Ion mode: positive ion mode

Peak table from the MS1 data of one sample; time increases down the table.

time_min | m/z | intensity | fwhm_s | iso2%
16.76 | 537.507 | 4.9e1 | 8 | -
16.76 | 714.662 | 3.3e1 | 6 | -
16.76 | 627.546 | 3.0e1 | 6 | -
16.76 | 706.596 | 2.0e1 | 5 | -
16.76 | 468.444 | 1.7e1 | 10 | -
16.76 | 708.483 | 1.4e1 | 4 | -
16.77 | 616.566 | 7.0e1 | 11 | -
16.77 | 649.623 | 5.6e1 | 8 | -
16.77 | 633.591 | 5.2e1 | 8 | -
16.77 | 659.607 | 5.2e1 | 10 | -
16.77 | 661.615 | 5.0e1 | 7 | -
16.77 | 546.480 | 4.4e1 | 6 | -
16.77 | 498.492 | 4.2e1 | 7 | -
16.77 | 730.700 | 3.4e1 | 7 | -
16.77 | 498.893 | 3.3e1 | 3 | -
16.77 | 569.577 | 3.3e1 | 4 | -
16.77 | 338.340 | 2.0e1 | 7 | -
16.77 | 102.085 | 1.9e1 | 7 | -
16.77 | 485.361 | 1.9e1 | 5 | -
16.77 | 186.148 | 1.4e1 | 2 | -
16.78 | 362.921 | 5.1e1 | 25 | -
16.78 | 558.482 | 3.4e1 | 6 | -
16.78 | 707.724 | 2.6e1 | 4 | -
16.78 | 543.436 | 2.4e1 | 10 | -
16.78 | 421.325 | 2.1e1 | 4 | -
16.79 | 541.537 | 2.7e1 | 12 | -
16.79 | 399.305 | 2.0e1 | 4 | -
16.79 | 313.225 | 1.9e1 | 8 | -
16.79 | 107.964 | 1.4e1 | 21 | -
16.79 | 739.681 | 1.2e1 | 4 | -
16.79 | 548.504 | 7.5e1 | 12 | -
16.79 | 674.634 | 7.1e1 | 13 | -
16.79 | 518.452 | 3.1e1 | 6 | -
16.79 | 652.551 | 2.9e1 | 5 | -
16.80 | 554.547 | 7.6e1 | 6 | -
16.80 | 621.599 | 7.4e1 | 11 | -
16.80 | 581.555 | 7.2e1 | 3 | -
16.80 | 589.532 | 5.8e1 | 10 | -
16.80 | 534.492 | 5.4e1 | 13 | -
16.80 | 657.577 | 3.8e1 | 4 | -
